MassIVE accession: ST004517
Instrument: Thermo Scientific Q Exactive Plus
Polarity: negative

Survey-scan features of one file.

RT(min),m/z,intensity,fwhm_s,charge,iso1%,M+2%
11.93,550.3210,5.9e5,3,1,38,-
11.93,511.2361,9.5e4,6,-,-,-
11.94,503.3375,6.8e5,5,1,32,-
11.94,515.3044,3.7e5,6,1,34,-
11.94,291.1602,3.1e5,2,-,-,-
11.94,406.2957,2.6e5,2,-,-,-
11.94,539.2300,2.4e5,3,-,-,-
11.94,501.3228,2.1e5,3,-,-,-
11.94,411.1618,1.2e5,4,-,-,-
11.94,197.8079,1.1e5,4,-,-,-
11.94,195.8108,9.8e4,3,-,-,-
11.96,960.5553,8.0e5,3,1,64,-
11.96,975.6245,1.9e5,3,1,62,-
11.96,957.5434,1.6e5,2,-,-,-
11.96,911.5523,1.6e5,3,-,-,-
11.96,473.7760,1.0e5,4,-,-,-
11.96,561.2123,9.1e4,6,-,-,-
11.96,97.4402,9.1e4,5,-,-,-
11.97,387.2866,9.6e5,3,1,13,-
11.97,571.1668,8.5e5,4,1,37,14
11.97,965.5103,8.5e5,4,1,60,20
11.97,495.3327,6.4e5,11,-,-,-
11.97,117.8119,3.7e5,4,-,-,-
11.97,97.4390,3.5e5,4,-,-,-
11.97,556.2580,2.8e5,4,1,40,-
11.97,529.2844,2.8e5,4,-,-,-
11.97,877.5648,2.6e5,4,1,46,-
11.97,193.0869,2.5e5,3,-,-,-
11.97,96.9581,2.0e5,4,-,-,-
11.97,96.9599,1.8e5,4,-,-,-
11.97,556.2189,1.4e5,7,1,40,-
11.97,349.2023,1.4e5,4,-,-,-
11.97,578.2397,1.3e5,6,-,-,-
11.97,118.0627,9.4e4,3,-,-,-
11.98,327.2176,8.1e5,3,1,14,-
11.98,313.2387,3.0e5,3,-,-,-
11.98,425.1631,2.4e5,4,1,22,-
11.98,470.9092,1.9e5,5,-,-,-
11.98,465.3216,1.8e5,4,-,-,-
11.98,311.1039,1.3e5,3,-,-,-
